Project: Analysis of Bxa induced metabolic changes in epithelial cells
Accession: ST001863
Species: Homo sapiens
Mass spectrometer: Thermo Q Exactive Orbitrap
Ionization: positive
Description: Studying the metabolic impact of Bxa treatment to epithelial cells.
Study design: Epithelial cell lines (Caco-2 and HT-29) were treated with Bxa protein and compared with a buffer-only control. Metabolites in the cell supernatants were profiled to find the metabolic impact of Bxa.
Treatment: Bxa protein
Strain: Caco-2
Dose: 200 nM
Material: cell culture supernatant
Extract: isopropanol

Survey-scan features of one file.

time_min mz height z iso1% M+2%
6.38 236.939 1.1e5 - - -
6.38 476.307 1.1e5 1 24 -
6.38 481.262 2.5e4 - - -
6.38 468.390 2.3e4 - - -
6.39 254.949 1.8e4 - - -
6.39 160.076 7.6e4 - - -
6.39 433.093 6.5e4 1 17 -
6.39 199.108 3.2e4 - - -
6.41 303.884 8.6e4 - - -
6.41 182.985 1.0e5 - - -
6.41 184.986 4.8e4 - - -
6.41 159.969 4.7e4 - - -
6.41 113.964 4.5e4 - - -
6.41 139.988 3.4e4 - - -
6.41 130.086 2.3e4 - - -
6.41 140.962 2.1e4 - - -
6.41 614.484 1.9e4 - - -
6.41 186.981 1.8e4 - - -
6.42 121.065 2.3e4 - - -
6.42 203.081 1.1e5 - - -
6.42 214.144 2.3e4 - - -
6.42 667.479 2.3e4 2 78 -
6.43 138.091 5.1e4 - - -
6.43 146.081 2.3e4 - - -
6.43 195.123 2.1e4 - - -
6.43 88.112 1.8e4 - - -
6.43 397.081 2.1e4 - - -
6.43 556.442 1.8e4 - - -
6.43 269.035 1.7e4 - - -
6.44 163.133 1.1e5 - - -
6.44 570.458 2.7e4 - - -
6.44 123.100 2.4e4 - - -
6.44 316.212 1.7e4 - - -
6.45 296.046 1.0e5 - - -
6.45 703.508 4.4e4 2 85 -
6.45 250.988 4.2e4 - - -
6.45 444.223 3.3e4 1 19 -
6.45 424.364 1.9e4 - - -
6.45 125.090 1.8e4 - - -
6.45 385.379 7.2e4 1 23 -
6.45 107.070 1.9e4 - - -
6.46 165.113 5.5e4 - - -
6.46 371.316 5.0e4 - - -
6.46 313.882 2.3e4 - - -
6.46 239.149 2.1e4 - - -
6.46 114.091 1.8e4 - - -
6.47 118.086 5.9e4 - - -
6.47 83.060 4.6e4 - - -
6.47 223.988 2.6e4 - - -
6.47 125.986 2.5e4 - - -
6.47 540.447 1.7e4 - - -
6.48 203.081 1.2e5 - - -
6.49 504.296 3.8e4 1 32 -
6.49 438.379 3.7e4 - - -
6.49 229.155 2.5e4 - - -
6.49 152.071 1.1e5 - - -
6.50 172.133 4.9e4 - - -
6.50 500.839 2.6e4 - - -
6.50 512.416 2.0e4 1 36 -
6.50 185.115 2.0e4 - - -
6.51 163.133 1.1e5 1 11 -
6.51 157.097 4.6e4 - - -
6.51 496.421 1.8e4 - - -
6.52 689.492 1.7e4 1 63 -
6.53 171.149 8.2e4 1 10 -
6.53 156.138 7.1e4 1 12 -
6.53 348.138 2.7e4 1 23 -
6.53 74.096 1.5e5 - - -
6.53 726.023 2.0e4 2 60 -
6.54 100.112 3.9e4 - - -
6.55 102.128 1.2e5 - - -
6.55 725.521 3.1e4 1 39 -
6.56 128.107 3.2e4 - - -
6.57 790.575 5.8e4 1 48 -
6.57 217.015 3.3e4 - - -
6.59 794.606 4.5e4 1 45 -
6.60 792.590 5.1e4 1 59 -
6.60 189.074 1.9e4 - - -
6.61 115.063 1.6e5 1 5 -
6.61 766.575 5.4e4 1 44 -
6.61 283.140 2.0e4 - - -
6.61 228.122 5.3e4 1 7 -
6.61 90.067 2.6e4 - - -
6.61 90.067 1.9e4 - - -
6.62 170.077 3.1e4 - - -
6.63 520.333 5.0e4 - - -
6.64 146.092 5.7e4 - - -
6.64 796.586 4.6e4 1 47 -
6.64 170.085 2.4e4 - - -
6.64 146.060 1.5e5 - - -
6.64 478.165 3.3e4 1 25 -
6.64 547.214 2.8e4 - - -
6.65 159.092 1.8e5 1 9 -
6.65 157.076 1.0e5 1 8 -
6.65 144.081 4.8e4 1 10 -
6.65 206.094 4.4e4 - - -
6.65 221.092 4.1e4 1 12 -
6.65 132.081 3.6e4 - - -
6.65 701.205 3.5e4 1 47 -
6.65 170.077 2.6e4 - - -
